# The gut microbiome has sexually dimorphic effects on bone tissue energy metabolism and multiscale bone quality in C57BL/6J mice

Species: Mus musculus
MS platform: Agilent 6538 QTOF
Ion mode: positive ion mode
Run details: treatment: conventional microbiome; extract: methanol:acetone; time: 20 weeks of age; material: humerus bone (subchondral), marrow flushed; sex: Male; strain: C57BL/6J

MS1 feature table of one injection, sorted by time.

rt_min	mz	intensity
14.36	162.912	1.3e3
14.38	123.154	7.2e2
14.40	305.154	1.6e3
14.42	212.140	1.9e3
14.42	141.957	1.6e3
14.42	215.119	1.6e3
14.42	148.906	1.2e3
14.42	130.155	1.1e3
14.45	217.097	4.0e3
14.45	245.095	1.5e3
14.47	381.291	1.5e3
14.47	123.007	1.0e3
14.49	138.101	8.0e3
14.49	102.127	1.7e3
14.52	193.991	1.2e3
14.52	112.046	9.9e2
14.52	132.071	9.0e2
14.54	285.276	1.8e3
14.54	104.104	1.5e3
14.56	133.924	2.1e3
14.56	230.884	1.6e3
14.56	126.957	1.6e3
14.58	137.106	2.2e3
14.58	142.945	1.1e3
14.61	136.996	2.2e3
14.61	120.968	2.1e3
14.61	102.053	1.6e3
14.63	305.154	1.7e3
14.63	114.951	1.5e3
14.65	143.991	1.7e3
14.67	141.953	1.9e3
14.67	160.176	1.5e3
14.70	114.088	1.8e3
14.70	116.973	1.5e3
14.70	148.110	1.4e3
14.74	158.972	1.7e3
14.74	288.918	1.4e3
14.74	128.948	1.1e3
14.77	217.103	4.2e3
14.77	114.955	2.0e3
14.79	214.910	2.5e3
14.79	158.959	1.9e3
14.81	124.963	3.4e3
14.81	305.148	1.6e3
14.81	240.953	1.4e3
14.81	148.906	1.2e3
14.86	109.987	1.0e3
14.86	243.936	9.6e2
14.86	295.188	8.1e2
14.88	267.113	1.0e3
14.88	289.119	9.0e2
14.90	138.101	6.9e3
14.90	137.106	2.5e3
14.90	116.973	1.3e3
14.90	130.982	9.7e2
14.92	162.123	1.0e3
14.95	141.957	2.1e3
14.95	114.951	1.6e3
14.97	102.127	1.4e3
14.99	110.974	1.4e3
14.99	162.916	1.3e3
15.01	220.932	1.6e3
15.01	240.953	1.5e3
15.01	130.155	1.2e3
15.04	105.940	1.5e3
15.04	166.128	1.2e3
15.06	215.083	9.1e2
15.08	294.896	2.2e3
15.08	114.914	1.9e3
15.08	158.972	1.6e3
15.13	148.906	9.4e2
15.17	150.127	1.5e3
15.20	164.925	1.9e3
15.22	124.959	3.1e3
15.22	120.964	2.1e3
15.22	111.940	1.7e3
15.22	128.948	1.3e3
15.22	215.119	9.0e2
15.24	230.884	1.5e3
15.26	121.086	1.0e3
15.29	108.957	3.3e3
15.29	126.062	1.3e3
15.31	270.912	1.2e3
15.33	158.972	1.1e3
15.36	141.953	2.6e3
15.36	126.124	2.4e3
15.36	124.036	8.7e2
15.38	120.968	2.7e3
15.38	141.957	2.7e3
15.38	245.095	1.8e3
15.38	132.063	1.7e3
15.38	1559.905	1.4e3
15.38	161.977	1.1e3
15.40	301.134	1.5e3
15.40	160.176	1.0e3
15.40	123.007	9.3e2
15.42	184.883	2.1e3
15.42	162.123	1.5e3
15.42	218.915	1.4e3
15.42	126.089	1.2e3
15.42	243.936	1.2e3
15.45	138.101	6.5e3
15.45	231.905	2.1e3
15.45	102.937	1.6e3
15.45	105.940	1.3e3
15.45	130.922	8.8e2
15.47	265.881	1.4e3
15.47	118.907	1.3e3
15.49	102.053	1.6e3
15.49	267.261	1.0e3
15.49	347.125	9.1e2
15.51	1521.953	9.2e2
15.54	126.997	1.4e3
15.54	110.974	1.3e3
15.54	148.906	8.5e2
15.56	143.995	1.9e3
15.56	134.940	1.2e3
15.58	120.968	2.3e3
15.58	114.088	1.3e3
15.58	116.992	9.6e2
15.61	113.935	1.4e3
15.61	220.927	1.3e3
15.63	126.965	1.7e3
15.63	201.883	1.2e3
15.65	297.164	1.3e3
15.65	109.099	1.2e3
15.65	176.926	1.0e3
15.67	105.940	1.9e3
15.67	116.928	1.5e3
15.67	124.152	1.2e3
15.70	134.093	1.6e3
15.70	100.074	1.5e3
15.70	126.062	1.3e3
15.74	123.966	1.9e3
15.74	262.918	1.4e3
15.74	102.937	9.5e2
15.74	121.086	8.9e2
15.76	205.905	1.5e3
15.76	243.936	1.2e3
15.79	143.995	1.5e3
15.81	109.987	1.1e3
15.81	215.119	9.7e2
15.83	285.271	2.1e3
15.83	132.099	1.7e3
15.83	114.951	1.5e3
15.83	240.958	1.4e3
15.83	110.056	1.4e3
15.85	381.291	1.2e3
15.85	212.140	1.2e3
15.88	270.912	1.3e3
15.88	114.088	1.2e3
15.90	120.964	2.8e3
15.90	245.095	1.5e3
15.90	195.909	1.2e3
15.92	231.905	1.9e3
15.92	240.953	1.2e3
15.92	158.959	1.0e3
15.92	226.173	7.8e2
15.95	162.916	1.3e3
15.95	166.128	8.7e2
15.97	105.940	1.5e3
15.97	230.900	8.8e2
15.99	120.949	1.1e3
16.04	138.101	6.4e3
16.04	161.977	1.8e3
16.08	142.945	1.6e3
16.08	215.119	1.3e3
16.08	132.899	1.0e3
16.10	244.915	3.0e3
16.10	102.127	1.3e3
16.10	259.108	1.2e3
16.10	148.110	1.1e3
16.13	217.103	3.7e3
16.13	193.991	1.1e3
16.13	124.152	9.9e2
16.15	288.918	1.2e3
16.15	126.957	1.2e3
16.15	256.902	1.0e3
16.15	176.926	1.0e3
16.17	102.123	1.6e3
16.20	285.276	2.3e3
16.20	277.210	8.8e2
16.22	130.982	1.5e3
16.24	108.077	1.9e3
16.24	245.095	1.4e3
16.24	297.164	1.3e3
16.26	212.140	1.5e3
16.29	239.234	1.4e3
16.29	267.113	9.0e2
16.31	126.062	1.2e3
16.33	305.239	1.1e3
16.38	138.097	6.3e3
16.38	141.953	2.4e3
16.38	243.936	1.3e3
16.38	1559.909	1.2e3
16.40	137.106	2.4e3
16.40	105.008	9.0e2
16.45	168.951	1.7e3
16.45	130.155	1.5e3
16.47	288.918	1.6e3
